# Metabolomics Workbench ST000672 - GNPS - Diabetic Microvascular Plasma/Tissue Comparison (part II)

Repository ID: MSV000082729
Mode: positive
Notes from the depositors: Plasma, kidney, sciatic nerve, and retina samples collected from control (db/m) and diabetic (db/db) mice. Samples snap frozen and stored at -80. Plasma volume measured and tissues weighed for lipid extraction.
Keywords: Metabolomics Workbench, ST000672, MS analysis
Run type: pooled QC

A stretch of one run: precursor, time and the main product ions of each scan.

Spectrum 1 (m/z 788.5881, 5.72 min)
#m/z RA
184.074 17
603.537 8
647.499 4
730.537 100
788.578 37

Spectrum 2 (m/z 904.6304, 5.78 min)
#m/z RA
341.305 6
627.534 100
887.563 15

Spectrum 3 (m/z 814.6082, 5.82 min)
#m/z RA
184.073 15
756.551 100
814.600 20

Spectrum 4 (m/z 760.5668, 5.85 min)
#m/z RA
125.005 1
184.073 12
185.078 3
186.078 3
187.080 1
478.331 1
524.304 1
597.489 1
619.489 1
632.911 1
682.461 1
758.135 1
760.568 100

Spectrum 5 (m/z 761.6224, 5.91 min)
#m/z RA
184.073 26
703.571 100

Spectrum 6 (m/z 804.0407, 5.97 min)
#m/z RA
146.980 7
184.073 16
599.501 17
621.481 86
745.475 100
745.550 10
782.566 9
783.553 4
801.971 4
804.033 5

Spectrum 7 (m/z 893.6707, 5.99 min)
#m/z RA
184.073 10
806.564 100
875.674 4
893.674 11

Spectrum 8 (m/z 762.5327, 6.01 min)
#m/z RA
164.010 1
184.072 7
439.213 1
478.330 1
502.332 3
528.525 1
577.516 1
599.499 3
600.492 1
621.484 12
622.442 1
703.467 1
704.577 12
719.458 4
725.556 1
760.086 1
760.120 1
762.533 100

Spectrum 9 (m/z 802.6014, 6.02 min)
#m/z RA
184.072 22
619.469 12
743.465 12
744.550 100

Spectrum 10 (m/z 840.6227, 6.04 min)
#m/z RA
184.073 13
782.566 100
840.617 21

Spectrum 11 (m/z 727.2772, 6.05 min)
#m/z RA
184.074 42
522.531 10
544.501 81
586.490 42
666.492 15
668.488 100
668.508 22
725.555 35

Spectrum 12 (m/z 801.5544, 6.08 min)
#m/z RA
184.073 15
185.076 2
478.332 3
502.300 1
502.332 4
526.328 2
550.321 1
575.494 1
599.485 2
618.518 1
623.496 1
661.426 1
673.419 1
780.546 1
782.574 1
796.519 1
798.993 1
801.559 100

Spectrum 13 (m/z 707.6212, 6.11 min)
#m/z RA
184.074 100
185.077 29
186.078 9

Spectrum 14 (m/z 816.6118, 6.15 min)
#m/z RA
184.073 56
185.078 3
758.567 100
806.565 26
807.567 42
808.577 38
809.582 23

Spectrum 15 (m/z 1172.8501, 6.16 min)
#m/z RA
184.074 17
732.546 25
733.555 14
758.568 55
759.569 8
780.546 21
781.560 10
782.565 69
783.563 5
804.538 7
804.577 4
805.544 6
806.564 100
807.568 41
808.609 3
828.554 10
829.543 7

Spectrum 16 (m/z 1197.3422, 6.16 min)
#m/z RA
184.073 7
758.566 3
780.545 4
782.566 41
783.573 10
804.544 5
805.546 3
806.562 100
807.570 19
828.543 9
829.558 7
1197.331 18

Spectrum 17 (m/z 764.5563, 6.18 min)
#m/z RA
184.073 21
579.534 9
623.501 56
764.548 100

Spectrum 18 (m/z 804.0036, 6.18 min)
#m/z RA
184.073 51
185.076 6
599.497 5
621.479 44
745.473 50
758.563 10
782.562 100
783.567 91
784.576 40

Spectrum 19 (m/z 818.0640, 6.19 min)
#m/z RA
184.073 100
185.074 14
186.072 8
196.071 4
758.556 6
759.571 69
759.611 3
760.575 66
782.557 14
784.556 10
784.586 6
785.585 10
804.541 12
806.553 5
806.585 10
807.567 31
810.578 7
811.557 7

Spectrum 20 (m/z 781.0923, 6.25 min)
#m/z RA
146.980 4
184.073 100
185.074 8
576.513 7
597.482 19
598.487 28
621.473 4
721.471 17
722.480 44
745.471 6
758.566 47
759.568 39
760.573 42
761.576 29
762.587 9

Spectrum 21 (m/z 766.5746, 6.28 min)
#m/z RA
184.073 23
625.511 17
758.566 100
766.567 64

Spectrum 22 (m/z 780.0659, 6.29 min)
#m/z RA
146.981 5
184.072 72
185.076 6
575.500 11
597.483 54
721.475 79
758.566 93
759.567 100
760.569 48
761.580 4

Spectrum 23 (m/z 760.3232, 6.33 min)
#m/z RA
125.000 6
184.073 100
185.076 51
186.078 25
758.149 11

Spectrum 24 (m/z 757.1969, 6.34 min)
#m/z RA
184.073 100
185.072 12
186.074 3
740.528 3
754.547 3
755.150 4

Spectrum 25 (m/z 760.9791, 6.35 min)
#m/z RA
125.000 5
184.073 100
185.076 32
186.077 14
758.145 3

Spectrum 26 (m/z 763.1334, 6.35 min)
#m/z RA
124.997 5
184.074 100
185.075 51
186.078 45
187.081 21
188.085 6
600.541 4
622.494 9
622.520 10
760.567 6

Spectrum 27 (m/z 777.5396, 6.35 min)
#m/z RA
162.946 2
184.071 5
419.261 1
478.259 1
478.322 13
502.328 15
502.372 1
575.476 2
575.503 6
605.544 2
637.436 1
649.421 5
649.920 2
664.258 1
758.562 4
772.516 1
775.063 2
777.540 100

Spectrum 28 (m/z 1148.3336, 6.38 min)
#m/z RA
184.073 6
721.470 10
721.494 4
758.568 100
759.561 18
780.551 92
781.555 13
784.586 8
1148.322 27

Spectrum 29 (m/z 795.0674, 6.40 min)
#m/z RA
184.072 96
185.078 15
653.547 12
654.545 15
721.467 8
758.563 37
759.577 28
771.478 7
780.552 49
781.554 41
782.567 24
783.574 18
784.582 100
785.584 47
786.591 45
787.592 35
788.599 11
795.064 23

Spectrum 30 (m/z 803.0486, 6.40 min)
#m/z RA
184.073 20
478.334 5
479.322 3
502.335 15
503.334 5
504.343 15
526.336 4
527.323 3
527.343 4
575.505 17
662.441 5
716.527 5
758.560 6
759.575 4
782.557 10
783.563 3
784.583 5
803.049 100

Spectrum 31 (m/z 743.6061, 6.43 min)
#m/z RA
184.073 33
601.514 9
602.521 100

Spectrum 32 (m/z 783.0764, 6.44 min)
#m/z RA
125.000 3
184.074 100
185.077 9

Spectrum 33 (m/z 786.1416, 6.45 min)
#m/z RA
125.000 5
184.073 100
185.076 33
186.077 10
784.080 5

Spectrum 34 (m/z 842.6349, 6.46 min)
#m/z RA
184.073 15
784.581 100

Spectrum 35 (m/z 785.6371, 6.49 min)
#m/z RA
86.098 5
125.000 12
184.073 100
184.857 5
184.962 5
185.075 42
497.341 3
783.081 20

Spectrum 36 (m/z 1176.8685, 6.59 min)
#m/z RA
184.073 12
758.571 6
759.560 4
760.575 7
761.578 5
766.571 12
767.570 8
768.583 6
773.592 5
784.583 100
785.585 63
786.583 13
796.583 3
807.577 3
808.575 6
809.573 7
810.596 7

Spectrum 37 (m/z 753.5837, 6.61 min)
#m/z RA
184.073 1
362.278 1
363.278 1
570.520 13
610.525 2
611.544 1
612.536 9
694.510 22
753.579 100

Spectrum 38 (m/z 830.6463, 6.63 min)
#m/z RA
184.074 28
625.514 3
647.497 20
742.570 4
743.576 25
771.491 24
772.581 100
810.602 4

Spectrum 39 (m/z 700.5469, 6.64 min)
#m/z RA
266.284 5
279.269 4
311.256 8
337.273 100
364.261 49
390.276 5
460.280 5
559.507 30
682.514 4

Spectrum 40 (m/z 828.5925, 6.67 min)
#m/z RA
184.073 14
185.077 1
645.504 1
745.586 1
770.597 13
810.619 1
810.669 1
828.601 100

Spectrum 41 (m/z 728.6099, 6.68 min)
#m/z RA
184.073 5
264.269 37
338.273 4
361.287 5
363.283 13
364.285 12
365.271 7
366.260 6
367.276 5
368.266 5
530.513 5
530.535 8
548.534 54
566.539 7
585.508 6
585.530 7
587.529 52
710.592 100

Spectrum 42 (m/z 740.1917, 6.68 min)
#m/z RA
184.070 33
185.076 6
599.475 15
599.503 100

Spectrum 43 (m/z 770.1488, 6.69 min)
#m/z RA
184.073 100
185.076 24
186.078 7
760.583 4
761.582 6
762.587 4
768.137 4

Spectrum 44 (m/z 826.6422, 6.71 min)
#m/z RA
184.073 28
768.588 100

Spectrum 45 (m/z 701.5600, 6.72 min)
#m/z RA
184.073 3
266.286 5
267.287 5
279.270 5
280.272 4
337.274 91
338.279 100
364.261 46
365.265 42
460.283 4
461.293 4
559.503 3
560.512 47
683.521 8

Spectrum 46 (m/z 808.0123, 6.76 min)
#m/z RA
184.072 100
185.075 5
760.581 5
761.588 4
762.588 5
782.553 4
806.054 3

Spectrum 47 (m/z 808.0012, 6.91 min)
#m/z RA
184.073 75
185.076 7
603.527 7
603.546 4
625.520 32
749.505 56
786.598 64
787.603 100
788.604 43

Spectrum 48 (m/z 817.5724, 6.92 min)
#m/z RA
184.072 7
185.077 1
502.323 5
502.341 4
503.330 3
506.357 10
526.327 3
603.517 2
627.528 1
675.436 5
677.406 2
677.446 2
786.583 2
789.476 2
810.597 2
810.629 2
811.606 23
817.572 100

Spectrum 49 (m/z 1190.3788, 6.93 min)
#m/z RA
184.072 8
625.509 4
749.503 8
786.598 78
787.597 18
800.611 3
808.580 100
809.580 16
1190.370 35

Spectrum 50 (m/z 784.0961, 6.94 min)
#m/z RA
184.073 100
185.076 5

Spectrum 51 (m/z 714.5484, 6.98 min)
#m/z RA
280.298 2
293.286 2
325.273 2
337.274 48
339.288 2
376.253 2
378.277 23
390.269 2
441.316 4
460.281 2
551.508 3
573.526 16
696.529 3
714.543 100

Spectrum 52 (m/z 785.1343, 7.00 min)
#m/z RA
184.073 100
185.076 9
783.572 3

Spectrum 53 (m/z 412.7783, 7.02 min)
#m/z RA
86.098 3
163.013 3
181.027 4
311.299 4
319.194 100
323.232 17
412.772 7

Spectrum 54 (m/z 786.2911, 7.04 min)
#m/z RA
86.098 4
125.000 10
184.073 100
184.857 4
184.961 6
185.167 4
502.329 3
524.370 8
603.534 3
784.092 22

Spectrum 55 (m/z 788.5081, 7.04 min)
#m/z RA
125.000 6
184.073 100
185.076 52
186.078 26
786.091 12

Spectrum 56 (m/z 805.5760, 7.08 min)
#m/z RA
184.073 7
385.275 1
386.276 1
502.330 10
506.358 7
603.532 5
663.437 3
663.940 1
664.573 2
718.571 4
746.500 1
747.594 2
775.576 1
786.591 2
787.600 1
794.598 1
803.005 1
805.569 100

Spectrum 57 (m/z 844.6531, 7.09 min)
#m/z RA
184.073 14
786.599 100

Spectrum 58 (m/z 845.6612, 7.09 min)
#m/z RA
184.073 14
786.599 8
787.603 100

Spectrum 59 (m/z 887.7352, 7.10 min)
#m/z RA
184.073 10
786.595 100
787.603 16
788.600 5

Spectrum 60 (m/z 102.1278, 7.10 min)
#m/z RA
58.069 3
60.048 47
60.084 32
74.099 1
102.130 100

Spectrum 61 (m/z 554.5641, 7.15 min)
#m/z RA
253.272 3
264.269 27
265.273 39
266.276 20
283.283 4
506.524 4
518.522 9
536.531 100

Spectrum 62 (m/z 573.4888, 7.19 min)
#m/z RA
123.118 10
135.118 4
137.136 5
356.290 10
384.312 6
411.346 4
434.404 23
440.381 4
500.447 100
556.507 9
571.708 5

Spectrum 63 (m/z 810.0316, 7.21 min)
#m/z RA
125.000 4
184.073 100

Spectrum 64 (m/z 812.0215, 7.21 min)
#m/z RA
125.000 3
184.073 100
810.023 4

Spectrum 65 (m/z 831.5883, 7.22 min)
#m/z RA
184.074 22
506.363 9
506.396 2
528.344 12
528.369 2
648.558 4
669.617 5
678.459 5
689.459 4
744.589 15
772.517 2
772.570 3
773.573 4
773.599 4
791.488 1
813.636 2
813.675 1
831.584 100

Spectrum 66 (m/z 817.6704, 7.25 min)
#m/z RA
184.074 27
186.076 1
465.344 4
634.520 1
758.520 7
759.634 26
799.659 2
817.671 100

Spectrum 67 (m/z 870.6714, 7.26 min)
#m/z RA
184.074 12
812.615 100

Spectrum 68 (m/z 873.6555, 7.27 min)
#m/z RA
184.073 17
185.078 2
786.599 23
814.620 1
815.622 8
873.655 100

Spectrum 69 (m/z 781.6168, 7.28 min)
#m/z RA
184.073 2
598.551 12
612.536 1
640.571 9
722.542 22
781.610 100

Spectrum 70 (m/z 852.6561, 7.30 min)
#m/z RA
184.072 20
792.500 5
794.596 100

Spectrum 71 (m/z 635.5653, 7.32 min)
#m/z RA
337.274 11
338.277 13
339.288 3
340.291 4
600.505 100
618.515 36

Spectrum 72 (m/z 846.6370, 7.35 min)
#m/z RA
184.073 21
661.611 3
788.615 64
846.636 100

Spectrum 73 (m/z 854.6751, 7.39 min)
#m/z RA
184.074 12
796.618 100

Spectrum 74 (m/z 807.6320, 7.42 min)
#m/z RA
184.073 7
185.076 1
504.344 1
506.359 1
624.565 13
666.591 1
748.559 21
788.616 1
805.048 1
807.627 100
